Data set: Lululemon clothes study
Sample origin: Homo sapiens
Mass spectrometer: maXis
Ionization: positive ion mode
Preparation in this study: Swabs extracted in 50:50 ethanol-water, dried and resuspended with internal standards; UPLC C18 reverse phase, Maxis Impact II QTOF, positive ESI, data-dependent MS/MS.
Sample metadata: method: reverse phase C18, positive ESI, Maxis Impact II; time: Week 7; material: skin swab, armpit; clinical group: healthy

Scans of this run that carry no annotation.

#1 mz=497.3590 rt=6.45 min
high [above 40% of base peak]: 497.361; 495.344. mid [10-40%]: 252.139; 218.140; 235.191; 185.135; 434.116; 481.355; 169.087; 446.282; 257.068; 178.011; 305.103; 144.101; 337.264; 359.149. low [below 10%]: 364.152; 478.188; 474.186; 196.124; 354.304; 465.264; 481.289; 494.251; 463.261; 477.331; 495.267; 233.225; 302.153; 323.047; 415.324; 475.149.

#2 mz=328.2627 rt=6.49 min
high [above 40% of base peak]: 328.263. low [below 10%]: 303.178; 83.087; 105.081; 133.098; 159.120; 225.208; 242.081; 296.005; 175.148; 279.145; 299.032; 283.156; 290.885; 267.081; 111.123; 156.088; 309.116; 223.109; 303.154; 313.184; 321.114; 185.135; 95.087.

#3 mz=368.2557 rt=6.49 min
high [above 40% of base peak]: 368.255. mid [10-40%]: 350.244; 329.197; 359.689; 107.069; 306.279; 359.186; 173.127; 329.699; 357.166; 268.078; 85.103; 354.229; 139.073; 177.125; 225.041; 328.254; 233.115; 350.189; 351.248. low [below 10%]: 149.024; 197.129; 133.100; 187.029; 366.268; 349.180; 279.165; 148.995; 299.107.

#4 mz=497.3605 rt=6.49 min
high [above 40% of base peak]: 497.357; 495.349. mid [10-40%]: 479.188; 85.101; 321.171; 289.050; 184.123; 201.134; 295.085; 268.195; 383.167; 419.294; 495.288; 220.106; 455.492; 165.148; 189.132; 265.164; 290.165; 95.044; 211.074; 376.244. low [below 10%]: 358.210; 414.144; 492.556; 133.093; 301.267; 333.183; 353.229; 441.353; 258.164; 277.096; 418.300; 476.309; 479.159; 494.321.

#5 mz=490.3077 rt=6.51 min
high [above 40% of base peak]: 490.311. mid [10-40%]: 449.304; 488.364; 465.776; 340.203; 466.287; 125.082; 359.202; 307.204; 342.735; 426.284; 111.119; 147.114; 201.121; 149.131; 229.161; 277.109; 185.011; 469.233; 471.233; 487.799; 173.135; 189.159; 301.226; 469.354; 472.349; 85.103; 137.095; 417.189; 437.333; 471.687; 97.039; 213.226; 289.169; 113.143; 243.167.

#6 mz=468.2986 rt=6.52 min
high [above 40% of base peak]: 468.293. mid [10-40%]: 89.062; 177.118; 466.296; 351.200; 316.218; 419.245; 182.091; 458.003; 400.276; 465.800; 83.085; 97.100; 133.086; 233.067; 316.725; 345.243; 133.048; 191.103; 283.172; 444.202; 434.286; 354.173; 169.190; 179.003; 203.122; 373.160; 451.222; 98.068; 289.169; 314.214; 465.758; 225.115; 377.215; 425.203; 433.332.

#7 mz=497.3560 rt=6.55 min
high [above 40% of base peak]: 497.358. mid [10-40%]: 258.996; 451.167; 339.722; 296.142; 495.331; 181.149; 327.197; 194.160; 365.125; 424.279. low [below 10%]: 133.082; 483.362; 227.137; 207.149; 445.277; 473.197; 484.014; 275.167; 392.820; 485.273; 111.070; 381.290; 463.337; 221.141; 320.247; 360.308; 397.189; 477.178; 492.812; 478.327; 390.247; 231.137; 433.327; 439.332; 473.721.

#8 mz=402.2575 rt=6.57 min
high [above 40% of base peak]: 402.258. mid [10-40%]: 291.119; 284.195; 341.269; 391.263; 393.202; 387.196; 391.767; 284.169; 385.186; 287.174; 233.161; 240.977; 375.175; 383.174; 400.355; 242.897; 298.120; 275.164; 303.178; 385.306; 172.941; 365.135; 369.197; 386.202; 400.284; 269.246; 285.183; 363.202; 367.263; 399.316; 399.744; 173.064; 325.403; 347.184.

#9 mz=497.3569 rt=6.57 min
high [above 40% of base peak]: 497.359. mid [10-40%]: 495.338; 495.234; 389.264; 155.077; 179.179; 387.290; 439.313; 133.087; 477.322; 494.312. low [below 10%]: 177.080; 210.158; 321.074; 495.407; 163.038; 338.732; 394.844; 349.239; 415.296; 474.177; 491.081; 189.006; 327.198; 426.724; 480.328; 494.255; 285.214; 426.181; 435.241; 479.369; 90.062; 246.098; 331.024; 410.258; 464.324.

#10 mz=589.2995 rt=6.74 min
high [above 40% of base peak]: 589.300. mid [10-40%]: 585.880; 469.346; 246.861; 509.350; 470.345; 323.033. low [below 10%]: 371.846; 586.870; 161.096; 227.173; 263.219; 370.883; 587.346; 139.106; 261.110; 83.061; 502.101; 292.242; 356.268; 242.076; 267.104; 397.293; 509.401; 573.359; 171.047; 208.108; 263.190; 302.126; 586.407; 337.121; 378.035; 381.263; 435.237; 447.049; 583.311.

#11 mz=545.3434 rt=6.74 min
high [above 40% of base peak]: 545.341; 329.208. mid [10-40%]: 371.221; 330.205; 425.315; 465.383; 87.047; 377.280; 543.328; 167.075; 227.125; 243.172; 164.087; 209.120; 288.208; 541.827; 330.235; 177.125; 314.048; 344.234; 349.214; 386.253; 498.346; 542.787; 261.175; 328.193; 539.373. low [below 10%]: 387.248; 510.377; 177.106; 219.144; 273.189; 429.229; 191.101; 284.182; 421.352.

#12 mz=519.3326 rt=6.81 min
high [above 40% of base peak]: 519.334. mid [10-40%]: 177.092; 517.361; 505.359; 395.485; 141.093; 271.256; 321.253; 159.110; 333.191; 359.224; 385.279; 133.088; 205.045; 308.171; 427.761; 305.840; 315.291; 485.343; 507.512; 277.066; 165.960; 359.175; 399.280; 477.304; 481.324; 516.255; 173.061; 209.080; 239.131; 449.781.

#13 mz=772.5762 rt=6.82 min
high [above 40% of base peak]: 772.581; 573.249; 115.070; 284.306; 269.122; 215.150; 583.348; 475.136; 216.159; 454.282; 544.997; 469.143; 527.295; 557.330; 325.252; 510.822; 542.109; 735.478; 766.512; 769.488; 233.146; 314.203; 547.315; 637.774. mid [10-40%]: 233.170; 324.986; 445.248; 487.350; 763.840; 283.065; 291.218; 441.328; 177.114; 354.229; 184.075; 331.249.

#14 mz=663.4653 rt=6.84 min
high [above 40% of base peak]: 663.465. low [below 10%]: 177.122; 133.089; 606.419; 660.350; 231.061; 173.132; 474.372; 557.989; 310.185; 314.203; 417.197; 584.277; 660.519; 279.165; 479.277; 595.320; 385.169; 485.299; 523.101; 574.436; 578.290; 627.395; 440.274; 183.115; 184.072; 398.147; 661.454; 661.866; 293.192; 436.925; 622.035; 450.034; 440.913; 634.614; 437.379.

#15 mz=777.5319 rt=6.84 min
high [above 40% of base peak]: 777.531. mid [10-40%]: 735.489; 243.176; 720.406; 245.074; 712.745; 307.186; 401.180; 285.988; 482.273; 680.464; 681.436; 208.087; 403.697. low [below 10%]: 427.185; 337.179; 353.989; 101.096; 133.089; 284.340; 299.190; 436.425; 553.280; 677.958; 389.036; 701.434; 775.242; 735.531; 775.337; 775.563; 449.245; 577.299; 705.961; 757.014; 365.140; 390.255.

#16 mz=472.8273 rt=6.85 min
high [above 40% of base peak]: 293.151; 271.197; 143.087; 321.124; 110.096; 111.116; 202.039; 177.079; 471.215; 315.235; 147.122; 161.134; 219.173; 458.297; 471.308; 329.215; 350.401; 159.115; 133.070; 158.095; 323.344; 333.194; 401.268; 190.130; 353.072; 183.200; 323.165; 330.202; 365.349; 464.293; 433.170.

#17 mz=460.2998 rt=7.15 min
high [above 40% of base peak]: 460.302. mid [10-40%]: 89.059; 177.113; 133.083; 449.312. low [below 10%]: 351.201; 457.344; 457.298; 377.215; 413.297; 178.121; 449.807; 453.952; 458.353; 144.080; 188.105; 450.319; 254.146; 450.826; 83.085; 329.173; 329.310; 102.068; 97.101; 90.066; 330.229; 109.100; 285.275; 325.160; 333.206; 180.103; 216.189; 437.229.

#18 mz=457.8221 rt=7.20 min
high [above 40% of base peak]: 133.085; 93.063; 270.078; 351.201; 387.225; 227.188; 351.690; 426.758; 449.313; 210.055; 379.202; 333.199; 378.206; 107.079; 455.321; 110.103; 111.083; 396.346; 136.111; 175.143; 289.136; 403.215; 419.173; 429.238; 159.096. mid [10-40%]: 189.045; 215.177; 439.367; 89.057; 432.255.

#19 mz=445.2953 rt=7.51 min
high [above 40% of base peak]: 445.296. mid [10-40%]: 329.187; 383.277. low [below 10%]: 409.038; 443.331; 217.106; 442.785; 85.103; 259.960; 329.685; 126.981; 247.046; 89.057; 430.254; 245.141; 435.316; 83.083; 133.087; 233.067; 338.282; 347.248; 429.308.

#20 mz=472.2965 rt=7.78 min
high [above 40% of base peak]: 472.298. mid [10-40%]: 247.046; 307.114; 209.031; 115.112; 99.078; 161.020; 173.226; 160.972; 209.013; 249.063; 305.091; 211.019; 347.138; 209.023; 231.197; 313.310; 173.155; 189.000; 206.031; 364.109; 410.992; 469.345; 159.113; 163.007; 250.066; 347.203; 405.168; 457.351; 117.090; 231.052; 250.037; 291.092; 304.115; 400.311.

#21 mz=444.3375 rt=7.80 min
high [above 40% of base peak]: 117.091; 115.111; 175.133. mid [10-40%]: 173.154; 233.173; 291.217. low [below 10%]: 115.075; 116.117; 176.136; 97.103; 135.101; 349.256; 118.095; 101.096; 234.183; 77.058; 309.226; 97.062; 99.082; 251.185; 292.222; 177.140; 119.095; 108.089; 116.077; 136.104; 252.180; 425.310; 77.071; 100.086; 231.192; 137.060; 114.983; 424.353; 351.264; 204.153.

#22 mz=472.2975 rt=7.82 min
high [above 40% of base peak]: 249.067; 247.050; 206.994; 455.375; 98.076; 465.350; 115.115; 261.059; 415.267; 193.140; 437.262; 207.018; 189.003; 209.013; 213.165; 397.301; 188.032; 246.067; 307.090; 191.023; 191.054; 117.089; 196.923; 309.106; 470.356; 217.147; 408.308; 419.243; 128.121; 203.178; 233.177; 257.253; 404.218; 231.055; 363.172; 420.246.

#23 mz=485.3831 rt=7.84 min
high [above 40% of base peak]: 485.384. mid [10-40%]: 482.364; 317.328; 445.277; 173.153; 483.384. low [below 10%]: 195.121; 469.341; 477.313; 182.194; 405.369; 428.198; 447.301; 293.151; 406.360; 431.836; 468.372; 300.293; 313.166; 251.043; 436.921; 483.345; 298.922; 476.261; 461.458; 473.275; 231.201; 315.171.

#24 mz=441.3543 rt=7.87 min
high [above 40% of base peak]: 441.353. mid [10-40%]: 93.059; 175.133; 173.135; 259.247; 329.186; 133.064; 233.179; 439.347; 124.122; 330.828; 424.374; 151.090; 95.079; 193.149; 252.797; 284.797; 407.343; 288.874; 355.253; 439.309; 435.693.

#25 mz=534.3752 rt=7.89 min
high [above 40% of base peak]: 157.123; 233.178; 117.091. mid [10-40%]: 175.135; 115.078; 99.079; 206.142; 331.248; 81.032; 353.232; 235.159; 97.065; 215.166; 255.157; 101.100; 429.279; 367.297; 371.240; 214.108; 273.206; 186.115; 469.311; 527.364; 158.165; 173.132; 430.282; 100.087; 465.333; 487.321; 77.057; 143.108; 411.271; 158.126; 177.121; 264.137; 354.231.

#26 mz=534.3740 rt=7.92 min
high [above 40% of base peak]: 157.123; 175.135; 117.090; 99.080; 81.030. mid [10-40%]: 513.300; 360.183; 99.110; 330.173; 215.166; 483.787; 532.654; 367.228; 90.001; 512.804; 515.391; 429.274; 411.271; 102.100; 159.137; 233.177; 527.352; 115.077; 353.281; 81.064; 371.234; 468.224; 475.279; 487.321; 512.308; 531.423; 262.150; 282.275; 310.129; 426.251; 506.393.

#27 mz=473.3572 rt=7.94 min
high [above 40% of base peak]: 117.092; 175.132; 115.113; 233.176. mid [10-40%]: 173.154; 291.216; 176.138; 251.183; 174.154. low [below 10%]: 471.368; 135.100; 349.257; 231.182; 108.085; 115.076; 194.171; 119.094; 137.109; 157.122; 99.080; 234.179; 292.229; 425.309; 235.139; 118.091; 193.143; 419.245; 115.136; 158.132; 273.175; 101.096; 116.113; 177.140; 257.224; 251.043; 307.256.

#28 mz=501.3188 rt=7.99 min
high [above 40% of base peak]: 307.104; 117.092; 501.318; 249.052; 247.048; 304.101; 291.212; 499.814; 424.192; 115.116; 192.029; 292.054. mid [10-40%]: 211.112; 305.093; 422.387; 481.233; 231.210; 309.105; 479.351; 193.057; 173.155; 327.256; 347.143; 157.082; 192.996; 204.996; 499.213; 223.035; 235.068; 247.053; 407.165; 209.029; 405.185; 468.285; 397.245; 173.121.

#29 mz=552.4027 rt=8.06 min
high [above 40% of base peak]: 550.627; 157.122; 117.090; 175.136. mid [10-40%]: 527.996; 115.075; 537.437; 472.364; 537.017; 550.890; 400.946; 298.361; 441.475; 99.082; 233.189; 87.045; 291.225; 471.376; 173.109; 367.283; 159.121; 391.157; 212.082; 471.302; 101.096; 131.068; 425.344; 159.093; 385.045; 185.076; 408.309; 533.285; 253.118; 299.290; 342.923; 296.331.

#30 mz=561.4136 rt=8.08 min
high [above 40% of base peak]: 157.123; 117.091; 175.132; 233.175; 99.082; 206.144. mid [10-40%]: 101.096; 273.207; 291.217; 215.163; 158.126; 524.858; 429.288; 371.240; 81.033; 559.417; 115.074; 331.252; 431.291; 487.343; 545.372; 524.357; 487.310; 244.172; 488.335; 99.102; 309.222; 176.138; 289.203; 425.317; 177.117; 237.147; 256.175; 100.090; 135.107; 171.087.
